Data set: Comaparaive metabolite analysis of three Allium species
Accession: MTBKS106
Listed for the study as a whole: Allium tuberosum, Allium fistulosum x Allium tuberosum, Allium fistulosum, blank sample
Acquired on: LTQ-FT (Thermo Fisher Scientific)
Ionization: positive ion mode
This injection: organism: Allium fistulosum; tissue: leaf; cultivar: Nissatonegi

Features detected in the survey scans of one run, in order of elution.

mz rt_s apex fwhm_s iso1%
1123.719 3266 4.5e4 61 -
642.201 3266 2.6e4 54 -
1253.541 3266 2.2e4 23 -
867.267 3266 1.7e4 58 -
941.289 3266 1.7e4 50 -
380.044 3266 1.4e4 31 -
1019.224 3267 5.9e4 58 -
308.001 3267 4.1e4 30 -
945.206 3267 3.7e4 56 -
309.998 3267 3.5e4 17 -
266.233 3267 1.3e4 42 -
378.029 3269 3.9e4 24 -
599.431 3269 3.7e4 23 -
1123.753 3269 2.7e4 47 -
1002.293 3269 1.9e4 74 -
280.249 3269 1.8e4 53 -
616.410 3271 3.5e4 19 25
382.030 3271 2.8e4 48 -
1147.336 3271 1.3e4 19 -
704.226 3271 1.3e4 41 -
599.421 3273 9.4e4 21 -
601.418 3273 8.2e4 21 12
600.404 3274 8.4e4 17 22
601.427 3274 6.6e4 17 50
565.406 3274 3.3e4 16 -
1110.632 3274 2.5e4 12 117
615.395 3274 1.8e4 26 -
1209.708 3276 3.5e4 16 78
1140.626 3276 1.8e4 30 -
1096.243 3276 1.5e4 38 -
1013.282 3276 1.3e4 70 95
376.050 3276 1.3e4 24 -
816.218 3278 1.6e4 54 -
237.188 3278 1.4e4 12 -
965.302 3280 1.8e4 30 -
1089.330 3281 1.5e4 21 -
809.567 3281 1.5e4 9 -
311.995 3281 1.5e4 42 -
1254.545 3283 1.8e4 51 -
795.587 3283 1.6e4 21 -
998.266 3283 1.4e4 25 -
271.188 3283 1.3e4 53 -
822.577 3285 1.7e4 11 -
1042.320 3285 1.3e4 20 -
998.296 3287 8.8e4 76 -
308.002 3287 3.4e4 11 -
773.524 3287 2.0e4 19 -
813.516 3287 1.8e4 16 -
631.193 3289 3.5e4 68 -
808.561 3289 3.1e4 21 -
927.274 3289 1.8e4 78 -
1140.699 3289 1.3e4 30 -
743.195 3290 1.7e4 21 -
628.219 3290 1.5e4 20 51
669.175 3290 1.2e4 20 -
777.237 3292 6.7e4 71 61
376.043 3292 4.4e4 5 -
1125.654 3292 2.8e4 18 25
1139.623 3292 2.8e4 71 -
1169.264 3292 1.3e4 37 -
1040.322 3294 2.8e4 44 73
781.560 3294 2.0e4 47 -
798.166 3294 1.6e4 18 61
811.405 3296 2.2e4 59 -
628.185 3298 5.0e4 71 -
1253.540 3298 2.7e4 28 -
610.213 3303 1.6e4 28 -
610.295 3304 9.2e4 16 -
1080.556 3304 6.5e4 18 28
818.917 3304 6.5e4 14 -
843.456 3304 5.2e4 16 -
553.931 3304 4.4e4 14 -
378.025 3304 3.6e4 8 -
609.313 3304 3.5e4 70 -
1081.223 3304 3.4e4 23 -
852.394 3304 2.5e4 13 -
236.178 3304 1.7e4 10 -
378.028 3306 4.4e4 17 -
553.254 3306 2.1e4 24 -
819.903 3307 1.6e4 11 -
1080.222 3309 4.1e4 12 -
1114.518 3309 1.4e4 20 147
1116.058 3310 4.9e4 13 -
378.029 3310 2.5e4 9 -
920.495 3310 1.8e4 6 -
611.299 3310 1.7e4 20 -
1080.889 3313 6.3e4 20 -
309.991 3313 2.5e4 11 -
307.994 3315 2.3e4 11 -
811.879 3315 1.3e4 23 -
484.979 3316 2.1e4 13 -
674.133 3316 1.5e4 14 -
819.973 3316 1.5e4 14 -
478.994 3317 1.3e4 11 -
308.005 3320 3.7e4 6 -
817.024 3320 1.5e4 22 -
267.951 3322 4.3e4 13 -
478.980 3322 1.9e4 20 -
1081.563 3322 1.7e4 11 -
903.925 3322 1.5e4 21 -
